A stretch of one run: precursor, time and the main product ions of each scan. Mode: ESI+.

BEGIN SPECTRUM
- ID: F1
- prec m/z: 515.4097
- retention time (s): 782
# M/Z;norm. int. (%)
515.4160;100
455.2210;93
437.2098;25
329.2179;16
143.0163;17
88.1145;7
END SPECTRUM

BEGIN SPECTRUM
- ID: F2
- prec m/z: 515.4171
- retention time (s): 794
# M/Z;norm. int. (%)
515.4167;84
460.2504;9
455.2543;6
455.2207;100
455.1640;15
437.2369;15
437.2131;45
397.2541;14
357.1570;5
329.2234;40
161.0270;9
143.0180;75
125.1082;3
115.0174;6
102.1298;7
89.0075;5
88.1137;35
55.0207;3
END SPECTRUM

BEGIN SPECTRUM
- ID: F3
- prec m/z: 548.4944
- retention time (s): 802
# M/Z;norm. int. (%)
548.5020;78
531.4780;13
531.4014;3
531.2893;7
489.2538;5
475.4128;100
419.3525;86
219.1738;3
205.1216;4
167.0715;20
163.1104;8
149.0597;44
121.0651;3
107.0502;18
88.1145;4
END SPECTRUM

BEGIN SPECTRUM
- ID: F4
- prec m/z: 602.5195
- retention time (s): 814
# M/Z;norm. int. (%)
602.5196;100
525.2225;3
88.1135;57
END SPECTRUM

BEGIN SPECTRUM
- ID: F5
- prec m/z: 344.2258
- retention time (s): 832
# M/Z;norm. int. (%)
344.2246;3
327.2018;6
327.0779;100
327.0082;32
251.0475;4
251.0003;13
233.0347;4
229.1032;2
228.0952;2
215.0265;6
174.9917;12
153.0698;3
152.0627;4
98.9859;17
END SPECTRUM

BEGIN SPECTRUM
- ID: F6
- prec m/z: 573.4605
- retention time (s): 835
# M/Z;norm. int. (%)
573.4664;100
261.1020;2
252.9866;3
59.0648;16
END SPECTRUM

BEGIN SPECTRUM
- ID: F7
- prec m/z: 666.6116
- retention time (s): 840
# M/Z;norm. int. (%)
666.6178;38
631.5262;3
369.3517;100
243.2092;2
147.1151;3
END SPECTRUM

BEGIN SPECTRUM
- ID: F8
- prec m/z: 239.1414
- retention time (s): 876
# M/Z;norm. int. (%)
239.1420;100
197.0921;13
180.9810;6
163.0744;41
155.0424;3
154.0844;2
128.0328;1
127.0514;4
110.0257;4
105.0350;21
102.0926;2
88.1141;1
84.0813;4
80.9502;6
77.0415;5
59.0511;5
END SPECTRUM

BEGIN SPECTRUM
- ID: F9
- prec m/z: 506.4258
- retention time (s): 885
# M/Z;norm. int. (%)
506.4292;40
116.1448;100
102.1304;5
88.1139;43
END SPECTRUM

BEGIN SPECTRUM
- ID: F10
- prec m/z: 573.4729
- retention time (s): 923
# M/Z;norm. int. (%)
573.4687;100
513.1760;24
59.0642;19
END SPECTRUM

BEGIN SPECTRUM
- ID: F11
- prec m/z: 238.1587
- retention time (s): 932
# M/Z;norm. int. (%)
238.1566;100
221.1490;15
221.0972;11
196.1445;9
196.1065;11
155.0829;9
151.0814;5
127.0788;2
117.9562;3
112.0530;5
98.9756;6
88.1140;28
87.0458;3
84.0856;17
END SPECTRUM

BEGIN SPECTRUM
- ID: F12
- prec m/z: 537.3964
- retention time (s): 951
# M/Z;norm. int. (%)
537.3944;100
520.1344;8
504.0974;4
477.2017;3
459.2073;2
416.0425;2
342.0154;1
341.0171;1
282.0518;10
281.0515;6
221.0814;1
147.0663;1
END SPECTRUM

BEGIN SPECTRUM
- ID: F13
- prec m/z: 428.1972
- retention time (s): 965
# M/Z;norm. int. (%)
428.1987;100
338.8644;17
323.9528;21
323.9101;12
238.9778;18
102.1300;91
100.1122;5
88.1135;78
END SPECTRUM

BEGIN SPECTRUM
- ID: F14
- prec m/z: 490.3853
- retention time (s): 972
# M/Z;norm. int. (%)
490.3906;100
455.3351;12
100.1135;48
88.1131;18
83.0836;2
END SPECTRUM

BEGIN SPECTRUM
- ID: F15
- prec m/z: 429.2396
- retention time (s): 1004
# M/Z;norm. int. (%)
429.2425;100
371.1585;20
368.8929;24
341.0113;19
325.0321;14
324.9868;18
309.0466;9
264.9515;4
128.9576;6
103.1363;3
102.1282;3
88.1139;17
END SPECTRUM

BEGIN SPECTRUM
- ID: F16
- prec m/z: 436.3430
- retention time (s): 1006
# M/Z;norm. int. (%)
436.3430;100
391.2849;43
376.0194;4
375.9725;14
289.9793;12
279.1681;3
279.1539;3
271.9740;9
263.0569;10
167.0385;3
149.0238;46
88.1134;6
END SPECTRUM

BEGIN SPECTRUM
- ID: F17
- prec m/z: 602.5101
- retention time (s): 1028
# M/Z;norm. int. (%)
602.5174;100
525.2248;4
212.1219;2
88.1141;46
END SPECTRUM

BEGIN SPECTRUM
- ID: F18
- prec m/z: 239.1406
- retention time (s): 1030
# M/Z;norm. int. (%)
239.1414;100
197.1029;3
197.0871;10
180.9781;6
170.0785;6
163.0752;52
155.0414;1
154.0878;3
127.0524;3
119.0862;1
110.0224;4
105.0342;19
80.9504;9
END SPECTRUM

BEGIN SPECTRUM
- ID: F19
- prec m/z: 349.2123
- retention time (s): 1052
# M/Z;norm. int. (%)
332.0022;11
331.9535;98
314.9262;91
305.0034;5
296.9162;100
288.9305;5
286.8943;54
277.8910;9
254.9033;45
244.8887;9
226.8715;7
223.0039;4
212.8885;10
185.9596;7
128.9512;6
102.1288;16
98.9854;9
88.1121;5
END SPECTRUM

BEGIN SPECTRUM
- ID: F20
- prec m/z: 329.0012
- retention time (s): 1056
# M/Z;norm. int. (%)
329.0060;90
252.9988;39
251.0006;14
176.9931;8
176.9851;10
174.9945;30
98.9860;100
88.1128;4
80.9743;5
END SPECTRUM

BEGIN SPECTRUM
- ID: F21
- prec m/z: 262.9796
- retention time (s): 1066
# M/Z;norm. int. (%)
262.9827;100
220.9704;4
203.1099;24
203.0803;9
180.9751;7
143.0543;16
143.0254;10
128.9536;1
104.9909;43
101.0081;12
END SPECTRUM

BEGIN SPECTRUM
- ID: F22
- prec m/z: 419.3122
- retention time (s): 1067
# M/Z;norm. int. (%)
419.3156;100
375.0437;11
358.9725;29
338.9739;23
331.0433;13
314.9793;31
314.9614;30
305.0058;10
299.1420;7
298.9559;47
298.9174;7
272.9171;9
257.0085;9
249.0441;16
232.9681;13
205.0764;8
149.0258;69
88.1171;9
END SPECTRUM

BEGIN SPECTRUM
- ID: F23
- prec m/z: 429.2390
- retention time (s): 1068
# M/Z;norm. int. (%)
429.2435;100
387.0053;19
385.0148;85
376.9263;23
346.9495;13
342.9716;17
341.0231;35
339.8687;35
325.0168;13
324.9430;13
324.9037;17
322.9568;78
303.0020;33
280.9526;16
264.9543;19
164.9146;18
128.9591;13
88.1150;19
END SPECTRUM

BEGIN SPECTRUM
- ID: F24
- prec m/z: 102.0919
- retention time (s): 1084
# M/Z;norm. int. (%)
102.0931;91
74.0996;5
72.0827;3
60.0848;14
60.0478;100
58.0689;8
END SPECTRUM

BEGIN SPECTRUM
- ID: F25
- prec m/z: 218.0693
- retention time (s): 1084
# M/Z;norm. int. (%)
159.0342;23
158.0160;75
140.0056;5
98.9760;100
54.9877;14
END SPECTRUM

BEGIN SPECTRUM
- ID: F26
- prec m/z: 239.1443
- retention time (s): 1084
# M/Z;norm. int. (%)
239.1418;100
197.0883;17
194.9314;22
170.9236;15
170.0823;10
163.0741;57
155.0969;9
155.0398;7
152.9156;13
136.9240;11
114.0323;2
105.0330;26
85.0871;7
85.0370;5
77.0458;8
END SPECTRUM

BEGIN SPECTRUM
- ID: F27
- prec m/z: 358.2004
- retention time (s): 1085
# M/Z;norm. int. (%)
341.0955;100
256.9655;58
229.0415;5
215.0219;2
214.9528;3
165.0692;3
98.9756;3
END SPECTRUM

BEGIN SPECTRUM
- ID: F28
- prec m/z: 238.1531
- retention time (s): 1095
# M/Z;norm. int. (%)
221.1517;35
196.9147;100
196.1510;22
169.9001;26
160.0369;5
160.0021;20
159.9950;25
158.9950;10
136.9347;5
136.9205;37
101.0570;12
99.9794;16
98.9764;51
84.0824;69
76.9323;10
END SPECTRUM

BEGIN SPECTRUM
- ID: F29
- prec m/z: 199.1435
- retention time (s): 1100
# M/Z;norm. int. (%)
199.1465;26
180.9906;6
180.9773;11
158.0143;59
157.9759;99
157.0958;5
140.0040;20
138.9737;6
138.9631;6
134.9559;7
116.9517;38
113.9872;11
98.9758;100
98.9622;22
96.9975;6
75.9507;5
57.9448;6
57.9362;5
END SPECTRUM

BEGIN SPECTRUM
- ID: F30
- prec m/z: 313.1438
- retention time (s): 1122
# M/Z;norm. int. (%)
313.1429;58
270.9142;4
252.8537;5
239.0619;4
234.8903;4
227.1879;6
222.9067;5
222.7940;3
208.8468;2
205.0862;32
192.9021;3
149.0236;100
91.0563;77
65.0393;3
END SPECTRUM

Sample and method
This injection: method: positive ion mode; run type: pooled QC
Data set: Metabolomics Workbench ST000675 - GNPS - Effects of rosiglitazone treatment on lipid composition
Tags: Metabolomics Workbench, ST000675, MS analysis
Repository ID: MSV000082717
